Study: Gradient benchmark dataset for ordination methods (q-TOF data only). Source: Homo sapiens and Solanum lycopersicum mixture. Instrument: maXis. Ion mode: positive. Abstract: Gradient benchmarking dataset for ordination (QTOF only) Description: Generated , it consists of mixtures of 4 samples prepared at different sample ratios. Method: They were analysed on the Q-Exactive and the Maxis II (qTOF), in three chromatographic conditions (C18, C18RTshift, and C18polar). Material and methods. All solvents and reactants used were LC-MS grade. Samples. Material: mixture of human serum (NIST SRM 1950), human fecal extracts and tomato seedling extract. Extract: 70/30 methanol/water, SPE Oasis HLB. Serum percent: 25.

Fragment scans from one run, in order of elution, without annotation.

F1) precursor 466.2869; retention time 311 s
above 30% of base peak: 325.272
5-30%: 326.278,294.283,233.224,205.122,191.105,155.009,151.075,121.099,95.082

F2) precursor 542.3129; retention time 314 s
above 30% of base peak: 483.248
5-30%: 542.318,484.251,338.276,337.274,184.073,146.981,104.105
below 5%: 502.329,240.098

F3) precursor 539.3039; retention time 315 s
above 30% of base peak: 483.248,104.105
5-30%: 502.329,473.199,337.274,337.203,184.072,146.981
below 5%: 484.249,240.101

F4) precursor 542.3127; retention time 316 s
above 30% of base peak: 483.248,184.073,104.106
5-30%: 542.319,484.252,337.273,146.981
below 5%: 526.331,185.075,124.999

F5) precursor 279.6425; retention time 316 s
above 30% of base peak: 216.978,198.968,190.962,184.073,104.105
5-30%: 228.978,210.969,180.957,136.930,124.997

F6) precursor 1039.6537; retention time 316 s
above 30% of base peak: 520.340
5-30%: 1039.667,542.322,521.343,502.331,184.074,104.106
below 5%: 543.325,522.345,483.248

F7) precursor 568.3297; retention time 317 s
above 30% of base peak: 184.073
5-30%: 508.252,507.248,146.981,104.105
below 5%: 550.324,258.112,185.076,124.999,86.095

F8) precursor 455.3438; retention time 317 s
above 30% of base peak: 205.160,155.009,98.983
5-30%: 219.178,201.165,191.177,189.163,175.147,159.116,135.115

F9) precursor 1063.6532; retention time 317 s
above 30% of base peak: 544.339,520.337,184.072,104.105
5-30%: 566.328,545.341,542.319,521.346,507.249,483.249

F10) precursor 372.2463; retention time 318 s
above 30% of base peak: 131.047,123.043
5-30%: 355.948,163.074,157.065,149.097,149.060,145.063,137.022,85.026

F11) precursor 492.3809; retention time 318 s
above 30% of base peak: 492.387,104.105
5-30%: 179.068,165.093,132.101,86.094
below 5%: 184.072,135.082,119.087,105.111

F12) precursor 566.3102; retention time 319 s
above 30% of base peak: 507.248,184.072,104.106
5-30%: 508.259,86.095
below 5%: 188.099,185.070,184.007,146.978,125.000

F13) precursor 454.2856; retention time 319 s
above 30% of base peak: 313.273,155.009
5-30%: 314.277,282.280,257.245,239.237,135.079,98.983
below 5%: 175.112,95.083

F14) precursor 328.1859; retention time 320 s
above 30% of base peak: 131.048,103.053
5-30%: 167.129,161.060,152.103,132.051
below 5%: 210.967,201.128,135.038,104.055

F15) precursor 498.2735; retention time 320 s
above 30% of base peak: 313.273
5-30%: 407.190,337.273,326.267,325.271,315.275,314.279,198.972,184.075,173.020

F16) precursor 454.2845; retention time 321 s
above 30% of base peak: 313.273
5-30%: 314.276,282.277,257.248,239.240,155.010,95.084
below 5%: 315.280,109.099,98.983

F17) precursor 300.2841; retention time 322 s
above 30% of base peak: 282.279,254.284
5-30%: 284.297,283.280,266.281,264.262,256.263,255.252,191.125,95.084

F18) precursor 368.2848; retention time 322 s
above 30% of base peak: 226.254
5-30%: 348.222,340.296,322.280,227.256,147.116,115.049,107.082
below 5%: 340.218,135.119

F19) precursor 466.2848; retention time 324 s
above 30% of base peak: 325.273
5-30%: 326.276,294.276,275.155,191.105,151.074,121.099
below 5%: 177.091,173.020,98.983

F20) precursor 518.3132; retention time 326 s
above 30% of base peak: 313.274,184.073,146.981
5-30%: 459.247,314.275,124.998,104.106
below 5%: 460.254,257.245,240.099

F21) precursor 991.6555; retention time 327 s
above 30% of base peak: 496.338,184.072
5-30%: 518.321,497.342,185.075,104.108
below 5%: 459.244,313.275,186.076,155.071

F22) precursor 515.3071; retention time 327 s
above 30% of base peak: 459.245,313.273,146.980
5-30%: 513.354,313.211,257.244,240.102,184.073,104.105,95.084

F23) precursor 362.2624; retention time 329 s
above 30% of base peak: 123.043
5-30%: 339.215,321.196,252.234,131.085,126.095,124.046,112.073,107.047,86.095

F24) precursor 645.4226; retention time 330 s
above 30% of base peak: 645.430,465.367,203.053
5-30%: 466.372
below 5%: 622.029,204.054,181.082,168.074,107.085

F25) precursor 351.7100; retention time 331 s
above 30% of base peak: 309.288,265.264,177.006,158.993,98.975,93.069
5-30%: 217.196,161.132,150.136,105.068

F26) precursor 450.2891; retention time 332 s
above 30% of base peak: 278.284
5-30%: 432.287,348.327,313.271,296.296,279.288,166.094,165.088,155.014,95.084

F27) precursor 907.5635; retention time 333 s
above 30% of base peak: 454.292,313.273
5-30%: 455.294,437.284,436.282,393.240,314.278,282.277,216.062
below 5%: 456.303

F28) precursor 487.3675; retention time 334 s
above 30% of base peak: 487.374,313.276
5-30%: 485.326,314.272,98.983
below 5%: 449.200,273.986,213.954,149.093,123.115

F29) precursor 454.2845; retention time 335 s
above 30% of base peak: 313.273
5-30%: 314.276,282.279
below 5%: 283.282,239.236,155.009,98.983

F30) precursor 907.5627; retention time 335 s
above 30% of base peak: 454.292,313.273
5-30%: 455.295,437.285,436.282,393.239,314.277,282.279,216.063
below 5%: 456.298

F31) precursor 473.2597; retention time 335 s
above 30% of base peak: 449.196,433.232,412.321,313.272,308.945,255.210,165.090
5-30%: 413.323,394.312,365.285

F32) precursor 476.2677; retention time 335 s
above 30% of base peak: 433.231,313.273,165.091
5-30%: 449.195,434.236,415.221,353.267,314.281,308.945,195.003

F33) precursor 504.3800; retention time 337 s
above 30% of base peak: 504.386,502.362,501.354,104.105
5-30%: 363.289,337.273,275.154,268.303,165.092,132.101

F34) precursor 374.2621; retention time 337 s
above 30% of base peak: 123.043
5-30%: 301.178,163.076,149.058,145.064,124.047,107.048
below 5%: 177.093,137.056,95.084

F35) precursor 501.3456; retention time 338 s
above 30% of base peak: 499.373,499.333,337.271,203.067,185.073,184.073,104.106
5-30%: 363.284,186.081,105.108

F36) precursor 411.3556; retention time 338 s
above 30% of base peak: 203.141,189.126,175.111,149.096
5-30%: 190.128,188.118,184.075,176.117,174.103,150.098

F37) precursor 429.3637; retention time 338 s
above 30% of base peak: 189.127,149.095
5-30%: 255.206,203.140,190.130,175.114,150.097,145.102,136.117,121.102

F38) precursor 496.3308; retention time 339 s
above 30% of base peak: 184.072
5-30%: 185.076,124.998,104.105
below 5%: 478.329,313.274,258.109,86.095

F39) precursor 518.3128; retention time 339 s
above 30% of base peak: 459.247
5-30%: 460.250,314.276,313.273,146.981,104.106
below 5%: 478.331,461.252,415.221,184.073

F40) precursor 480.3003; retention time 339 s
above 30% of base peak: 339.289,165.090
5-30%: 340.293,265.253,166.095
below 5%: 205.120,163.149,149.128,137.093,97.101

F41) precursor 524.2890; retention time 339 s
above 30% of base peak: 478.330,184.072,104.104
5-30%: 496.339,494.230,340.291,339.290,258.009,240.100,185.073

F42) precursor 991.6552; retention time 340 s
above 30% of base peak: 496.339
5-30%: 497.343,478.328,184.073,104.105
below 5%: 498.346

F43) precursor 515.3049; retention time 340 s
above 30% of base peak: 459.247,104.105
5-30%: 478.328,449.195,313.274,184.073,146.980
below 5%: 460.255,240.096,216.978

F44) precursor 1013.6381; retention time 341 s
above 30% of base peak: 518.321,459.249,104.106
5-30%: 1013.648,519.322,496.340,460.251,184.072
below 5%: 520.333,497.341

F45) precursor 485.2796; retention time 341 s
above 30% of base peak: 313.273
5-30%: 314.277,155.010,98.984
below 5%: 239.239,173.020,95.083

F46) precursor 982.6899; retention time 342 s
above 30% of base peak: 518.321,496.339,459.248
5-30%: 519.327,497.341,460.251,184.073,104.106
below 5%: 520.329,478.327

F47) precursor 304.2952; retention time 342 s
above 30% of base peak: 304.299,212.238,91.053
5-30%: 213.239,136.932
below 5%: 246.983,228.981,190.963,184.073,92.055

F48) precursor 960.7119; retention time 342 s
above 30% of base peak: 496.339,184.072
5-30%: 518.316,498.343,497.341,478.330,459.249,339.287,104.107
below 5%: 185.075

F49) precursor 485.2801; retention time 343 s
above 30% of base peak: 313.273
5-30%: 314.277,173.020,155.010,98.984
below 5%: 257.244,247.056,239.237,109.100,95.085

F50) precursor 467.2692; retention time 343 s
above 30% of base peak: 189.126,149.095
5-30%: 411.361,314.278,313.272,203.144,190.132,175.111,155.009,150.100

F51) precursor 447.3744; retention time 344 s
above 30% of base peak: 189.126,149.096
5-30%: 203.143,190.131,175.108,150.098
below 5%: 419.173,191.144,133.105,93.067

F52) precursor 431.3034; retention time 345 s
above 30% of base peak: 189.128,149.095
5-30%: 280.267,255.210,190.129,175.112,150.099,145.102,145.060,106.050

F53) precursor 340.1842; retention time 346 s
above 30% of base peak: 179.130,164.106,161.057,131.048,112.074,103.053
5-30%: 178.121,138.091,135.045,132.052

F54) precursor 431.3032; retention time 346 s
above 30% of base peak: 280.263,189.127,149.096,145.060
5-30%: 203.140,190.131,175.111,150.098,116.033,106.048

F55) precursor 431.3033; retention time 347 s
above 30% of base peak: 280.264,149.095,145.060,106.049
5-30%: 251.236,233.225,189.127,163.071,135.116,116.033

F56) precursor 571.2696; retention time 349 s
above 30% of base peak: 458.196,286.142,201.054,112.074
5-30%: 486.192,459.200,287.144,260.129,175.039,135.043

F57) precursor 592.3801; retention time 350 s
above 30% of base peak: 217.129
5-30%: 320.138,261.090,218.130,200.103,199.117,182.092,158.080,157.097
below 5%: 154.096

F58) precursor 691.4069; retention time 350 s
above 30% of base peak: 357.204,257.150
5-30%: 689.448,563.336,358.208,357.162,258.157,123.041
below 5%: 539.994,149.132

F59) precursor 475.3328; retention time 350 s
above 30% of base peak: 165.090
5-30%: 205.123,203.107,177.090,166.096,149.095,137.090,119.083,105.071,95.084

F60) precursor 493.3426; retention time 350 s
above 30% of base peak: 184.072,165.090
5-30%: 439.316,217.121,205.120,203.108,191.104,109.099,104.105
below 5%: 86.093

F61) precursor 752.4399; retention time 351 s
above 30% of base peak: 308.092,179.047,165.090
5-30%: 427.357,309.095,233.058,162.021
below 5%: 310.098,291.060,181.049

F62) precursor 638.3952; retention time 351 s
above 30% of base peak: 152.071,134.058
5-30%: 635.398,205.160,187.147,175.147,153.073,147.042,135.062,106.066

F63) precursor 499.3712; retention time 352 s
above 30% of base peak: 499.376,184.072
5-30%: 497.359,475.213,469.363,459.247,337.270,313.276,185.074,104.105

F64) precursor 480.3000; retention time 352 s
above 30% of base peak: 339.289,165.090
5-30%: 340.293,309.299,308.294,265.250,166.094,155.009,109.102
below 5%: 135.116

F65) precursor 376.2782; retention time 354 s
above 30% of base peak: 123.043
5-30%: 376.283,303.195,163.075,149.059,137.058,124.047,107.048
below 5%: 285.186,145.062

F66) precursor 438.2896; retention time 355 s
above 30% of base peak: 266.284
5-30%: 284.294,267.289
below 5%: 438.293,420.288,364.258,285.300,155.010

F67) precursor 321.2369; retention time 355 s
above 30% of base peak: 151.111
5-30%: 265.185,179.143,165.125,152.114,122.072,109.063
below 5%: 135.113,133.098,107.085

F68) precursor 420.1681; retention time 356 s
above 30% of base peak: 420.173,282.138,270.139
5-30%: 342.187,285.161,284.150,283.143,256.124,201.083,147.115

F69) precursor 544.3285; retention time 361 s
above 30% of base peak: 485.263,104.105
5-30%: 544.335,486.267,339.288,184.072,146.980
below 5%: 487.261,340.291,86.094

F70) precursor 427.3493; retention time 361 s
above 30% of base peak: 215.180,205.158,201.164,189.163,189.126,187.149,175.148,159.117,149.095,133.102

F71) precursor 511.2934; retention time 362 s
above 30% of base peak: 339.289
5-30%: 340.292,265.252,184.071,173.019,155.010,121.098,98.983
below 5%: 149.130,95.083

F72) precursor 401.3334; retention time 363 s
above 30% of base peak: 149.095
5-30%: 401.334,383.321,189.127,175.150,150.097,135.117,133.973,133.100,115.961

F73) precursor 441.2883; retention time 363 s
above 30% of base peak: 213.165,191.106,173.130,165.092,161.134,159.117,131.084,121.097,119.084,109.097

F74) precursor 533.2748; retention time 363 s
above 30% of base peak: 533.282,339.289,195.001,176.991
5-30%: 531.369,441.241,340.289,269.040,184.077,121.101

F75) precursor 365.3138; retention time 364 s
above 30% of base peak: 309.257,283.243,252.186,237.165,211.148,196.125,184.125,183.116,170.106,169.101

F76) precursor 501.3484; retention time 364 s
above 30% of base peak: 501.355
5-30%: 499.376
below 5%: 469.368,459.248,444.257,443.264,347.257,195.006,177.162,165.087

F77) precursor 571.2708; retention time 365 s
above 30% of base peak: 487.195,486.190,458.196,373.108,338.139,336.159,310.143,201.055,192.102,112.075

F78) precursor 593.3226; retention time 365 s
above 30% of base peak: 301.154,180.101
5-30%: 308.126,302.157
below 5%: 466.232,303.158,273.160,181.105

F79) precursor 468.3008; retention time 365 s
above 30% of base peak: 155.010,98.983
5-30%: 328.290,327.289,296.294,173.022
below 5%: 229.048,149.095,97.099

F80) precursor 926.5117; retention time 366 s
above 30% of base peak: 739.376,598.311,597.310,485.223,484.224,456.225,371.138
5-30%: 668.349,343.145,203.139

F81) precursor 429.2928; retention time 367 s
above 30% of base peak: 411.288,393.276,267.175,229.157,149.095
5-30%: 429.293,412.290,315.233,145.102,109.063

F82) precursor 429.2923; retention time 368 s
above 30% of base peak: 411.288,393.279,315.231,267.176,229.157
5-30%: 429.297,412.294,297.221,285.185,181.123

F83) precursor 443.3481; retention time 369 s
above 30% of base peak: 165.091
5-30%: 205.121,189.163,171.116,166.094,163.113,149.131,149.094,147.116,119.084

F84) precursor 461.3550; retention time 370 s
above 30% of base peak: 165.090
5-30%: 431.243,205.120,203.108,191.106,189.088,177.089,149.094,123.115,109.099

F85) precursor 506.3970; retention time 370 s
above 30% of base peak: 132.100,104.106
below 5%: 503.359,184.072,133.102,105.107

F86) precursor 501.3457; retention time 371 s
above 30% of base peak: 499.375,327.290
5-30%: 498.363,483.343,469.363,431.251,328.306,240.271,104.106,98.985

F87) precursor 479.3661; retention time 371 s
above 30% of base peak: 165.090
5-30%: 425.342,217.122,205.123,203.106,191.106,177.091,166.093,149.095,109.101

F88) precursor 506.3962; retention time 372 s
above 30% of base peak: 104.106
5-30%: 132.101,105.109

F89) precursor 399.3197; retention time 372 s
above 30% of base peak: 191.106,177.090,137.058
5-30%: 178.094,163.075,148.962,138.062,133.970,121.064,109.065

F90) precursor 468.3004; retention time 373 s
above 30% of base peak: 327.289,155.009
5-30%: 328.293,296.294,253.252,149.100,98.984
below 5%: 297.298,216.061,189.124

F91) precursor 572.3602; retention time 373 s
above 30% of base peak: 184.073
5-30%: 572.364,185.073,104.107
below 5%: 570.363,569.301,555.367,554.374,258.109,223.063

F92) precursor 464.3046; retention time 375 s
above 30% of base peak: 292.298
5-30%: 310.307,293.307,189.125,165.091,165.052,155.011,151.073,149.095,136.076

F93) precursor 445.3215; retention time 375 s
above 30% of base peak: 151.074
5-30%: 205.122,203.110,191.108,189.129,177.089,165.089,152.077,149.096,147.115

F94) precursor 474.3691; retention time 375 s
above 30% of base peak: 205.159,104.106
5-30%: 206.169,203.178,201.163,189.163,149.095,132.100,107.087,105.108

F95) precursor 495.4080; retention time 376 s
above 30% of base peak: 495.412,184.072
5-30%: 339.277,221.188,203.183,155.005,149.094,147.112
below 5%: 141.060,95.086

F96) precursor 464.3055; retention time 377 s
above 30% of base peak: 292.299
5-30%: 464.312,390.273,311.311,310.309,293.303,155.010
below 5%: 446.301,149.095,95.082

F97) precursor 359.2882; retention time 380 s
above 30% of base peak: 177.127,163.148,149.131,135.115,133.100,121.100,109.098,107.085,95.083
5-30%: 359.291

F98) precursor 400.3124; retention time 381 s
above 30% of base peak: 359.295,189.163,163.148,149.131,147.116,135.115,133.099,121.100,109.100,107.084

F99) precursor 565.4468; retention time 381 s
above 30% of base peak: 359.293,341.283,323.273,149.132,135.116
5-30%: 360.294,249.185,195.138,189.164,163.148

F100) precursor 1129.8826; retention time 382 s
above 30% of base peak: 359.294
5-30%: 360.297,342.286,341.283,323.273,249.184,195.137,149.133
below 5%: 263.201,177.163

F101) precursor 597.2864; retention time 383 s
above 30% of base peak: 312.159,286.142,227.070,201.054
5-30%: 301.153,287.146,260.130,199.074,169.064,112.075

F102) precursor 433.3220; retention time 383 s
above 30% of base peak: 271.207,253.195
5-30%: 289.214,273.219,272.208,255.211,173.130,161.131,159.115,147.116

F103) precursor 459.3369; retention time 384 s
above 30% of base peak: 149.095
5-30%: 457.331,433.258,415.253,397.243,333.175,205.122,165.092,161.132,149.131

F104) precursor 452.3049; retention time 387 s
above 30% of base peak: 280.298
5-30%: 378.275,299.311,298.311,281.304,177.088,155.010,137.055
below 5%: 434.302,105.069

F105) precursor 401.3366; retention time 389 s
above 30% of base peak: 191.106,177.090,163.075,151.074,137.058,123.044
5-30%: 205.123,149.059,115.963,109.101

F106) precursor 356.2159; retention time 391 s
above 30% of base peak: 135.043
5-30%: 187.073,185.094,161.059,143.049,136.048,131.048,103.056
below 5%: 201.053,173.055

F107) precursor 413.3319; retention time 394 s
above 30% of base peak: 191.106,151.075
5-30%: 205.122,192.110,177.090,165.090,152.079,149.096,109.100,95.083

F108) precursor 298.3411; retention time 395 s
above 30% of base peak: 298.345,278.247
5-30%: 279.250,275.150,250.247,239.130,186.219,158.190,110.059,109.050

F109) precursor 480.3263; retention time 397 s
above 30% of base peak: 341.301,275.153
5-30%: 293.162,276.158,257.139,205.123,165.088,155.010,151.073,98.982

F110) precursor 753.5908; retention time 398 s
above 30% of base peak: 359.294
5-30%: 360.297,341.284,323.273,263.199,249.184,195.137,163.147,149.131,135.116

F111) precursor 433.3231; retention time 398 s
above 30% of base peak: 273.221,255.211,161.132
5-30%: 415.319,274.224,256.213,173.132,162.135,151.074,147.115

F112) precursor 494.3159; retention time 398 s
above 30% of base peak: 353.304,155.009,98.981
5-30%: 354.309,323.315,322.307,229.047,184.072,173.019,109.099

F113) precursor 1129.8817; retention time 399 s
above 30% of base peak: 359.294
5-30%: 360.297,341.283
below 5%: 342.287,323.273,263.201,249.185,223.168,195.137,149.131

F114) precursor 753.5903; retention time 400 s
above 30% of base peak: 359.294
5-30%: 360.297,341.283,323.273,263.200,249.185,209.153,195.137,163.147,149.132

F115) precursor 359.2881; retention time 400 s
above 30% of base peak: 163.147,149.131,135.115,133.100,121.100,109.099,107.084,95.084,93.068
5-30%: 147.115

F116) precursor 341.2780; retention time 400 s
above 30% of base peak: 323.273,241.193,227.178,213.161,201.161,187.147,175.145,173.132,159.115,145.098

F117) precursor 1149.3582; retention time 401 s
above 30% of base peak: 755.528,399.286,359.294
5-30%: 774.542,773.540,756.534,400.292,360.297,357.280,341.285

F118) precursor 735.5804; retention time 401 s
above 30% of base peak: 359.294
5-30%: 360.298,341.282,323.274,249.183,209.156,195.139,163.147,149.132,135.115
